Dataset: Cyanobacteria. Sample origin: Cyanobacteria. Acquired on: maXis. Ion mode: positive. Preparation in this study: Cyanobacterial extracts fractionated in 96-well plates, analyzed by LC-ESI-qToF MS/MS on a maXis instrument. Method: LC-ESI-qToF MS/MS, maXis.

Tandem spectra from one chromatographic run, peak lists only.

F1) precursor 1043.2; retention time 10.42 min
226.3=107,
226.9=999,
294.9=253,
362.9=743,
383.3=116,
430.9=531,
488.9=112,
494.6=107,
498.9=155,
530.5=198,
531.5=169,
533.6=103,
566.9=153,
634.9=178,
770.8=338,
814.7=105,
838.8=201,
839.9=100,
906.8=678,
974.8=125,
975.8=112,
1008.8=123

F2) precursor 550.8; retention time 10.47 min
103.9=86,
159.0=94,
226.9=431,
256.3=86,
257.3=94,
266.0=94,
266.3=88,
268.3=145,
282.3=94,
299.3=96,
354.4=98,
417.2=86,
440.2=84,
454.5=86,
482.2=86,
508.5=999,
508.7=84,
509.5=137,
519.8=96,
548.3=141,
548.6=178,
550.6=515

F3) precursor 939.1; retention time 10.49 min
63.8=87,
143.5=78,
159.0=131,
218.9=76,
226.9=999,
294.9=129,
320.9=75,
362.9=354,
430.9=173,
431.9=73,
498.9=124,
499.0=76,
566.9=158,
574.3=98,
629.2=81,
629.9=75,
634.9=88,
661.3=93,
666.4=80,
702.9=165,
704.9=75,
770.8=222

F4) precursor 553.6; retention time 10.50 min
146.1=103,
159.0=147,
226.9=290,
270.3=114,
294.9=133,
420.9=147,
430.9=135,
447.1=128,
508.5=999,
508.6=114,
509.5=377,
510.6=280,
516.1=109,
518.3=111,
550.6=215,
551.3=99,
551.6=250,
553.3=99,
553.4=175,
553.6=118,
553.9=332,
553.9=124

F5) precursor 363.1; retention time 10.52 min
91.0=40,
159.0=729,
227.0=999,
227.9=50,
361.1=70,
361.2=48,
361.3=48

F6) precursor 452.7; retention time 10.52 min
132.0=72,
165.2=80,
181.9=76,
189.0=61,
208.1=73,
226.3=133,
226.9=175,
228.2=73,
252.9=69,
259.0=106,
261.0=78,
276.9=69,
305.1=66,
315.2=59,
345.6=98,
417.3=81,
418.3=67,
436.5=69,
450.4=64,
452.3=75,
452.5=151,
452.5=999

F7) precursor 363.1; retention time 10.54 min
159.0=806,
227.0=999,
229.0=47,
361.2=46,
361.3=45

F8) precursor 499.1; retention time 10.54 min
73.5=54,
91.0=60,
110.5=67,
157.0=62,
159.0=394,
221.3=65,
226.9=999,
228.0=147,
228.2=54,
294.7=54,
294.9=185,
311.9=55,
362.9=320,
363.9=54,
366.9=68,
403.2=66,
430.9=80,
481.5=61,
496.3=82,
496.6=121,
497.3=56,
497.6=84

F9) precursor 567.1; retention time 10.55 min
68.4=71,
93.1=72,
136.2=86,
159.0=821,
184.9=77,
226.9=71,
226.9=999,
228.0=90,
229.0=74,
284.3=68,
294.9=400,
362.9=710,
363.0=72,
363.9=207,
430.9=739,
431.0=68,
431.9=77,
432.9=70,
498.9=84,
521.6=172,
530.5=93,
564.6=92

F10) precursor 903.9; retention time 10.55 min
159.0=250,
226.9=999,
228.0=73,
294.9=92,
296.9=59,
362.9=192,
364.9=60,
430.9=257,
431.9=69,
498.9=100,
538.3=81,
565.2=62,
566.9=108,
572.2=61,
607.2=63,
625.3=62,
634.9=288,
662.3=68,
702.9=150,
703.9=70,
770.9=234,
903.6=157

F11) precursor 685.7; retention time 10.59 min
136.1=64,
146.1=51,
159.0=51,
227.0=179,
266.0=59,
362.9=86,
379.9=53,
430.9=216,
470.0=69,
522.6=56,
551.9=69,
558.9=52,
566.9=134,
619.5=68,
641.5=53,
650.4=52,
652.4=58,
661.6=53,
683.6=62,
683.6=112,
685.4=999,
685.6=105

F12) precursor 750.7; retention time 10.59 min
159.0=167,
184.9=82,
226.9=163,
227.0=88,
228.0=80,
263.1=75,
355.9=75,
397.2=70,
447.9=80,
494.6=80,
556.3=85,
571.1=82,
590.6=73,
641.7=68,
667.8=75,
693.4=126,
709.4=999,
710.4=553,
711.4=723,
712.4=397,
747.9=80,
750.5=73

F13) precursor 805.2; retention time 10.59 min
61.7=97,
146.1=220,
159.0=243,
181.1=119,
219.0=119,
227.0=999,
228.0=119,
294.9=115,
362.9=380,
430.9=560,
498.9=173,
501.0=90,
535.3=106,
551.5=90,
565.9=108,
566.9=232,
635.9=92,
668.6=103,
668.6=106,
702.9=142,
801.6=108,
802.7=115

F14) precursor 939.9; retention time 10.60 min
139.7=91,
159.0=179,
226.9=999,
336.9=85,
356.8=86,
362.9=295,
430.9=176,
498.9=125,
557.2=95,
566.9=170,
573.3=178,
574.3=225,
617.3=104,
629.2=155,
630.2=119,
634.9=183,
661.3=279,
663.3=86,
702.9=116,
770.8=147,
937.7=132,
939.6=240

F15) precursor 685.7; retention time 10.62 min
131.0=60,
214.0=67,
226.9=212,
228.0=59,
229.0=62,
236.1=60,
261.9=57,
313.2=57,
363.2=69,
367.3=71,
410.2=74,
419.5=65,
430.9=184,
485.2=65,
498.9=84,
612.8=57,
622.8=64,
639.6=91,
683.4=81,
683.6=69,
685.4=999,
685.6=86

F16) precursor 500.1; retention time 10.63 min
91.0=43,
159.0=177,
227.0=999,
233.1=43,
294.9=107,
362.9=140,
363.9=55,
430.9=55,
452.5=59,
453.5=69,
496.6=56,
497.5=44,
498.3=45,
498.4=43

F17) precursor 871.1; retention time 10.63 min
111.6=96,
159.0=168,
185.1=104,
226.9=999,
234.9=100,
242.9=108,
259.9=98,
362.9=424,
430.9=536,
431.5=100,
498.9=127,
566.9=280,
592.3=143,
593.3=168,
614.3=104,
634.9=123,
702.9=175,
771.9=98,
848.6=104,
867.6=199,
868.6=125,
868.8=187

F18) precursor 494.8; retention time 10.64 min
159.0=65,
226.9=416,
270.3=25,
294.9=33,
362.9=91,
430.9=31,
452.5=37,
492.5=23,
494.6=999

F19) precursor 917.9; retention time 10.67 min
159.0=47,
227.0=133,
362.9=85,
371.2=43,
430.9=48,
466.5=208,
467.5=36,
551.2=37,
551.3=548,
552.3=224,
553.3=115,
554.3=37,
566.9=51,
579.3=45,
607.3=64,
639.3=162,
640.3=93,
641.3=41,
830.6=60,
831.6=56,
917.6=999,
917.8=40

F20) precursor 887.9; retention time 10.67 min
159.0=72,
226.9=88,
242.9=38,
362.2=34,
430.9=46,
531.2=45,
536.2=38,
548.2=53,
549.2=136,
550.3=72,
559.2=71,
560.2=42,
577.2=38,
591.3=209,
592.3=105,
608.3=254,
609.3=539,
610.3=173,
611.3=125,
884.9=34,
887.6=999,
887.7=40

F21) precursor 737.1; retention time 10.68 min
159.0=221,
198.3=96,
226.9=999,
228.0=194,
329.2=82,
350.9=86,
362.9=137,
430.9=337,
432.0=90,
445.1=118,
498.9=106,
507.1=86,
557.1=96,
566.9=139,
567.9=141,
603.4=82,
639.6=80,
668.6=159,
733.8=82,
733.9=104,
735.5=321,
737.5=104

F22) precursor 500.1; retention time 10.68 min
121.2=53,
159.0=245,
184.9=41,
226.9=999,
228.0=47,
229.0=69,
253.9=47,
261.0=50,
294.9=102,
300.0=49,
320.9=54,
332.5=40,
362.9=232,
430.9=54,
452.5=64,
455.3=44,
498.5=54

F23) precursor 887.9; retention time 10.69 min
226.9=218,
333.2=31,
362.9=102,
378.9=33,
430.9=53,
504.2=41,
531.2=85,
548.2=56,
549.2=172,
550.3=51,
559.2=49,
560.2=32,
566.9=34,
591.1=37,
591.3=180,
592.3=126,
593.3=62,
608.3=151,
609.3=561,
610.3=255,
611.3=89,
887.6=999

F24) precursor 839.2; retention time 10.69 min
69.6=44,
159.0=223,
226.9=999,
228.0=53,
294.9=53,
362.9=167,
363.9=40,
430.9=149,
498.9=135,
566.9=270,
567.9=45,
634.9=143,
702.9=276,
770.9=100,
835.6=43

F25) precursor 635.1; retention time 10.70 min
55.6=55,
88.1=54,
128.1=56,
159.0=383,
161.0=54,
226.9=999,
228.0=55,
229.0=112,
270.0=61,
294.9=65,
351.8=63,
362.9=573,
363.9=54,
364.9=56,
430.9=547,
431.9=115,
432.9=96,
498.9=154,
565.1=55,
566.9=66,
633.4=71,
635.4=91

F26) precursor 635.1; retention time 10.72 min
90.5=91,
113.9=96,
138.2=80,
153.3=81,
159.0=732,
163.6=101,
226.9=966,
229.0=106,
254.3=90,
294.9=141,
299.3=93,
362.9=999,
363.9=91,
364.9=86,
430.9=750,
431.9=188,
450.2=85,
483.5=100,
498.9=217,
499.9=100,
633.4=246,
633.5=86

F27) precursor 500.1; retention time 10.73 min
83.8=46,
159.0=174,
226.9=47,
226.9=999,
228.0=62,
229.0=41,
294.9=80,
362.9=173,
430.9=55,
497.6=41

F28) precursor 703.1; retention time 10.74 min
135.1=52,
135.1=52,
159.0=374,
160.0=61,
227.0=999,
228.0=86,
228.0=52,
229.0=57,
294.9=139,
297.0=57,
362.8=53,
362.9=293,
363.9=69,
430.9=742,
431.9=90,
498.9=166,
499.9=58,
566.9=162,
567.9=53,
670.5=56,
701.4=65,
703.5=51

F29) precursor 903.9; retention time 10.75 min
90.4=84,
159.0=273,
226.9=999,
294.9=106,
362.9=405,
363.9=116,
416.7=83,
430.9=241,
498.9=180,
537.2=144,
566.9=179,
581.2=173,
581.3=100,
607.2=82,
613.2=120,
625.3=110,
631.3=439,
632.3=80,
634.9=151,
702.9=191,
770.9=163,
900.7=96

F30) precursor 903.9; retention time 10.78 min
159.0=230,
185.7=90,
226.9=999,
285.2=71,
294.9=216,
362.9=237,
430.9=337,
537.2=77,
539.3=75,
555.2=89,
566.9=233,
571.8=74,
581.2=111,
613.2=134,
625.3=73,
631.3=257,
634.9=224,
635.9=114,
702.9=298,
770.9=175,
772.9=71,
885.6=79

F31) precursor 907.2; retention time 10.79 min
159.0=132,
227.0=999,
228.0=68,
294.9=100,
362.9=253,
430.9=156,
498.9=113,
511.2=64,
537.2=96,
538.2=87,
555.2=98,
566.9=70,
581.2=152,
587.3=113,
588.3=92,
599.2=113,
613.2=125,
631.3=573,
632.3=288,
634.9=232,
702.9=167,
770.8=178

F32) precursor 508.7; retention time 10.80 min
91.7=76,
159.0=58,
176.1=65,
207.1=74,
226.9=90,
241.8=76,
257.3=60,
270.3=82,
272.0=66,
284.2=61,
284.3=90,
423.0=81,
423.4=82,
438.2=63,
456.5=58,
465.5=68,
472.9=58,
505.4=60,
506.3=71,
506.5=69,
506.8=71,
508.5=999

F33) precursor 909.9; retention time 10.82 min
159.0=88,
227.0=827,
362.9=224,
430.9=272,
498.9=118,
537.2=168,
555.2=91,
566.9=212,
567.9=80,
581.2=132,
587.3=135,
631.3=436,
632.3=268,
633.3=203,
634.9=189,
635.9=70,
702.9=304,
703.9=70,
770.8=147,
771.9=95,
909.6=999,
909.7=88

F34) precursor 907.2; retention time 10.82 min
159.0=161,
226.9=999,
294.9=118,
362.9=329,
430.9=236,
498.9=117,
537.2=177,
555.2=206,
566.9=132,
581.2=260,
582.2=128,
587.3=202,
588.3=139,
599.2=101,
613.2=132,
614.2=124,
631.3=931,
632.3=318,
633.3=99,
634.9=283,
702.9=193,
770.9=290

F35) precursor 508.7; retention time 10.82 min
195.8=82,
227.0=132,
254.3=71,
256.3=73,
257.3=70,
266.2=93,
270.3=84,
284.3=129,
286.1=75,
302.2=77,
303.0=73,
371.2=127,
372.2=113,
437.2=71,
438.2=97,
440.2=75,
447.3=71,
465.0=84,
469.3=75,
506.3=79,
506.5=143,
508.5=999

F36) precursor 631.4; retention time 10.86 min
50.4=80,
55.9=86,
107.1=85,
115.2=76,
123.6=73,
125.9=91,
159.0=446,
227.0=999,
228.0=138,
290.5=86,
294.9=133,
362.9=587,
420.9=85,
430.9=989,
431.9=106,
494.5=83,
498.9=213,
499.9=73,
548.3=103,
566.9=98,
631.4=93,
631.5=110

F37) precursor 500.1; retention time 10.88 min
148.1=41,
159.0=196,
226.9=999,
227.9=131,
229.0=59,
294.9=105,
362.9=245,
430.9=59,
496.8=40,
497.6=45

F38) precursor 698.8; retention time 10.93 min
159.0=273,
226.7=67,
227.0=999,
228.0=73,
271.9=61,
281.1=53,
289.9=53,
329.2=52,
362.9=207,
398.0=62,
427.9=59,
430.9=494,
431.9=59,
498.9=119,
499.0=66,
566.9=365,
567.9=55,
634.9=75,
664.4=58,
695.4=82,
698.5=253,
699.0=150

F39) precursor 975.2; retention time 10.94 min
118.8=78,
143.9=75,
159.0=166,
227.0=999,
228.0=97,
242.9=97,
294.9=145,
362.9=359,
363.9=80,
430.9=300,
466.5=125,
498.9=196,
566.9=181,
631.3=164,
632.3=184,
702.9=373,
770.9=181,
838.8=216,
839.9=77,
907.8=78,
909.6=83,
970.8=84

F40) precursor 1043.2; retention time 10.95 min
155.5=99,
159.0=148,
227.0=999,
228.0=127,
237.2=105,
362.9=510,
383.2=99,
430.9=344,
498.9=131,
566.9=238,
632.3=93,
634.9=162,
702.9=177,
770.9=377,
838.8=194,
906.8=244,
907.8=131,
963.3=93,
970.3=95,
974.8=156,
1009.3=129,
1011.8=97

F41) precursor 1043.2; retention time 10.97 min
123.0=83,
159.0=396,
226.9=999,
227.9=158,
280.0=80,
294.9=196,
295.9=81,
299.1=80,
362.9=444,
430.9=452,
446.9=83,
483.2=86,
498.9=158,
566.9=113,
634.9=171,
770.9=274,
838.8=146,
906.8=208,
907.8=156,
911.3=86,
974.8=131,
1008.8=135

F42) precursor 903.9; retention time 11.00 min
52.6=63,
159.0=228,
226.9=999,
229.0=62,
283.3=79,
362.9=271,
430.9=346,
498.6=69,
498.9=182,
521.3=86,
555.2=142,
558.2=93,
566.9=106,
567.0=70,
581.2=255,
587.3=66,
631.3=425,
634.9=372,
702.9=130,
704.0=66,
770.9=211,
838.8=124

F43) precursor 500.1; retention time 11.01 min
159.0=184,
184.9=41,
226.9=999,
228.0=88,
294.9=66,
362.9=235,
384.9=41,
430.9=88,
434.2=44,
496.6=54,
497.6=46

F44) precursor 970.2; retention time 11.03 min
148.1=77,
159.0=133,
226.9=999,
362.9=361,
363.9=113,
379.2=66,
430.9=459,
466.5=89,
495.6=75,
498.9=130,
566.9=153,
634.9=133,
691.3=121,
692.2=64,
694.9=66,
702.9=135,
704.9=66,
770.8=67,
838.8=208,
872.8=72,
906.8=132,
966.9=67

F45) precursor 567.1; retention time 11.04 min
91.0=59,
144.0=57,
157.0=59,
159.0=494,
160.0=49,
226.4=66,
226.9=852,
228.0=51,
242.2=61,
254.3=91,
282.3=60,
283.3=54,
286.3=66,
294.9=173,
362.9=999,
363.9=74,
430.9=349,
431.9=107,
499.4=54,
563.8=53,
564.6=77,
565.4=66

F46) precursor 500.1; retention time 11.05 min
159.0=217,
226.9=999,
294.9=55,
362.9=173,
430.9=75

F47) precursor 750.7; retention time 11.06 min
709.4=999,
710.4=406,
711.4=495,
712.4=196,
713.4=47

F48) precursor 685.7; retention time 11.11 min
159.0=94,
219.0=63,
226.9=319,
294.9=159,
303.1=72,
355.1=129,
362.9=149,
378.9=63,
403.3=76,
430.9=149,
465.2=90,
599.9=73,
616.6=65,
650.4=63,
651.9=67,
661.8=69,
682.4=194,
683.2=77,
683.4=63,
683.4=167,
683.7=81,
685.4=999

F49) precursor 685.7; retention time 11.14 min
46.2=57,
226.9=206,
229.0=49,
243.1=47,
261.1=46,
275.1=48,
280.5=46,
297.0=50,
311.3=52,
317.8=51,
325.1=55,
362.9=47,
403.1=51,
430.9=46,
498.9=55,
625.8=54,
648.4=51,
669.2=48,
682.4=64,
683.4=100,
683.8=52,
685.4=999

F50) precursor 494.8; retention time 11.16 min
62.0=32,
159.0=131,
203.9=38,
226.2=30,
227.0=350,
242.3=32,
268.3=32,
270.3=44,
271.3=36,
274.8=30,
294.9=59,
303.8=30,
357.8=30,
362.9=53,
425.2=31,
430.9=50,
441.0=32,
489.6=36,
492.5=73,
493.2=32,
494.6=999,
495.1=32

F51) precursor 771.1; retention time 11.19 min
147.1=44,
159.0=199,
226.9=999,
294.9=60,
360.9=55,
362.9=469,
430.9=475,
431.9=42,
473.1=114,
498.9=520,
499.9=48,
566.9=605,
567.9=106,
568.9=54,
634.9=363,
635.9=82,
702.9=166,
703.9=44,
770.9=42

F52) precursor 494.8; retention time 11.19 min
78.8=23,
91.0=22,
157.9=22,
159.0=24,
161.0=26,
177.7=24,
226.9=401,
242.3=27,
286.4=25,
331.0=23,
362.9=112,
363.0=29,
368.2=23,
376.6=27,
431.0=24,
437.5=23,
455.1=24,
491.5=26,
492.4=28,
492.5=105,
494.5=24,
494.6=999

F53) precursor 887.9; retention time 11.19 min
227.0=163,
362.9=105,
430.9=122,
503.2=96,
504.2=98,
531.2=182,
536.2=103,
548.2=115,
549.2=378,
550.3=153,
551.2=106,
559.2=244,
591.3=338,
592.3=324,
593.3=106,
607.3=134,
608.3=441,
609.3=681,
610.3=561,
611.3=225,
885.7=100,
887.6=999

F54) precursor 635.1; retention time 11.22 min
79.1=65,
91.0=95,
159.0=788,
199.1=63,
226.9=999,
242.4=64,
283.3=69,
294.9=159,
297.0=60,
308.3=63,
362.9=580,
363.9=93,
364.9=61,
381.9=72,
430.9=830,
431.9=61,
432.9=76,
498.9=163,
499.9=69,
566.9=97,
567.9=65,
633.4=177

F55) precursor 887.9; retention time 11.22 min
146.1=107,
227.0=196,
229.1=86,
270.9=96,
362.9=150,
430.9=171,
473.0=108,
498.9=93,
503.2=115,
531.2=117,
539.2=90,
548.2=103,
549.2=341,
559.2=98,
577.2=144,
591.3=211,
592.3=205,
593.3=107,
608.3=252,
609.3=999,
610.3=289,
887.6=734

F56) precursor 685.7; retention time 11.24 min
685.4=999

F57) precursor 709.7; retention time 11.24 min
227.0=164,
362.9=74,
363.2=87,
383.1=98,
439.2=219,
440.2=93,
495.3=999,
496.3=391,
497.3=89,
551.3=710,
552.3=306,
553.3=68,
573.8=79,
607.4=190,
608.4=171,
663.5=655,
664.5=428,
665.5=171,
671.3=72,
706.2=69,
706.5=71,
709.5=578

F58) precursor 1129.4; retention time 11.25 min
161.0=41,
227.0=169,
294.9=84,
318.8=42,
362.9=91,
385.9=44,
430.9=74,
466.5=999,
467.5=191,
468.5=44,
566.9=65,
654.6=40,
685.4=48,
845.9=47,
889.4=40,
917.4=77,
975.3=50

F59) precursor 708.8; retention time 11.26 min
227.0=50,
439.2=88,
440.2=43,
495.3=518,
496.3=137,
551.3=266,
552.3=73,
607.4=166,
608.4=72,
663.5=847,
664.5=279,
665.5=127,
666.5=48,
705.4=52,
708.5=999

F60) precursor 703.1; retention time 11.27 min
147.1=52,
159.0=435,
226.9=999,
227.1=54,
273.1=64,
294.9=79,
303.1=52,
345.2=78,
362.9=439,
430.9=819,
431.9=58,
439.2=113,
476.7=60,
495.3=380,
498.9=268,
551.3=234,
566.9=334,
607.4=132,
634.9=112,
663.4=169,
701.4=448,
703.4=99

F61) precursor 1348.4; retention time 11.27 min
159.0=55,
226.9=112,
685.4=999,
686.4=587,
687.4=127

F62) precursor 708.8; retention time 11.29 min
227.0=34,
383.1=44,
430.9=42,
439.2=123,
440.2=72,
495.3=478,
496.3=92,
497.3=48,
551.3=208,
552.3=111,
553.3=39,
607.4=93,
608.4=75,
663.5=810,
664.5=390,
665.5=94,
708.5=999

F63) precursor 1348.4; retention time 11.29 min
226.9=112,
430.9=104,
498.9=41,
566.9=50,
570.9=44,
599.2=49,
664.5=42,
683.5=42,
685.4=999,
686.4=400,
687.4=155,
692.9=65,
726.5=44,
1094.3=43
